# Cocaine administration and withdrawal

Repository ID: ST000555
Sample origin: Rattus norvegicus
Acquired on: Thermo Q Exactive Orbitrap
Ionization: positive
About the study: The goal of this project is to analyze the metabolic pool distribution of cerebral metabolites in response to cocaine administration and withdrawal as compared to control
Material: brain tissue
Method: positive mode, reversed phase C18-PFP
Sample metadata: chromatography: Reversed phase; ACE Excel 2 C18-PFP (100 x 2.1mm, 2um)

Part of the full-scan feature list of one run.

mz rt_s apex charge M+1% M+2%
368.1 154 7.0e5 - - -
618.4 154 1.8e5 1 21 -
150.2 154 2.1e5 - - -
593.2 155 4.2e5 - - -
474.8 155 3.5e5 1 7 -
217.2 155 1.8e5 1 27 -
531.6 156 3.0e5 - - -
524.0 156 4.2e5 1 14 -
399.0 156 3.0e5 1 18 -
610.6 157 1.8e5 - - -
607.5 157 1.8e5 - - -
357.0 157 2.9e6 1 21 3
415.7 157 2.9e6 1 18 -
414.0 157 5.4e5 - - -
831.0 157 4.1e5 1 51 17
744.5 157 1.9e5 1 16 -
567.1 158 1.1e6 - - -
755.6 158 5.4e5 1 15 -
453.9 158 5.1e5 - - -
401.8 158 2.0e5 1 26 14
344.2 158 4.4e5 1 17 6
235.2 159 7.6e5 1 19 -
725.1 159 2.2e5 - - -
851.1 160 2.8e5 1 15 -
651.0 160 5.7e5 1 17 6
251.1 160 3.0e5 1 18 -
627.8 160 2.8e5 - - -
267.9 160 2.7e5 1 18 13
502.4 160 1.7e5 1 44 -
488.7 161 1.3e6 - - -
391.1 161 1.8e5 - - -
651.2 161 6.8e5 1 14 -
656.8 161 2.1e5 - - -
429.8 162 4.0e5 - - -
302.3 162 3.4e5 1 22 -
644.1 162 5.3e5 1 25 -
202.1 162 1.2e7 1 9 1
362.0 162 3.6e6 1 19 -
364.1 162 1.2e6 1 17 -
588.0 162 2.2e5 - - -
200.1 163 3.7e7 1 10 -
398.8 163 1.0e6 1 29 -
400.8 163 6.3e5 - - -
398.1 163 2.3e5 - - -
154.2 163 2.0e5 1 19 -
704.9 163 2.2e5 1 31 -
931.4 163 2.3e5 1 65 -
699.1 164 9.9e5 1 8 7
559.5 164 6.0e5 1 14 9
931.7 164 3.8e5 1 39 -
525.6 165 1.8e6 - - -
656.6 165 4.0e6 - - -
875.1 165 1.4e6 - - -
716.4 165 2.6e5 1 39 -
502.9 165 9.7e5 1 9 -
670.1 165 6.3e5 - - -
95.9 165 2.2e5 - - -
495.8 166 1.6e6 1 6 4
396.7 166 2.6e5 - - -
245.2 166 2.6e5 1 21 -
618.6 166 2.4e5 - - -
495.2 166 2.4e5 - - -
539.1 167 6.8e5 1 23 12
643.3 167 4.3e5 - - -
380.5 167 3.1e5 1 13 -
643.1 167 3.1e5 - - -
912.6 167 2.1e5 - - -
592.2 167 2.5e5 - - -
536.2 168 4.9e5 - - -
739.9 168 3.4e5 1 28 28
714.4 168 2.1e5 - - -
846.2 168 1.9e5 - - -
388.3 168 6.3e5 1 16 5
655.5 168 5.4e5 - - -
648.8 168 2.5e5 - - -
429.2 168 2.4e5 - - -
563.5 168 2.1e5 1 33 -
970.3 169 1.1e6 - - -
655.9 169 5.6e5 - - -
166.1 169 1.8e5 - - -
492.2 169 1.2e6 - - -
655.3 169 4.2e5 - - -
808.7 169 4.0e5 - - -
652.3 169 2.8e5 - - -
648.1 169 9.9e5 - - -
486.4 169 6.8e5 - - -
679.5 170 7.2e5 - - -
532.6 170 3.6e5 1 18 -
550.4 170 2.6e5 1 23 -
510.0 170 1.6e6 1 5 3
969.9 170 4.7e5 - - -
680.1 170 2.3e5 1 25 -
339.2 170 2.8e5 1 21 -
377.2 171 6.1e6 1 18 4
752.6 171 3.7e5 1 58 -
709.8 171 2.3e5 - - -
445.2 172 2.7e5 1 19 16
634.8 172 2.5e5 1 40 -
236.0 172 2.0e5 - - -
570.7 173 4.1e5 1 16 -
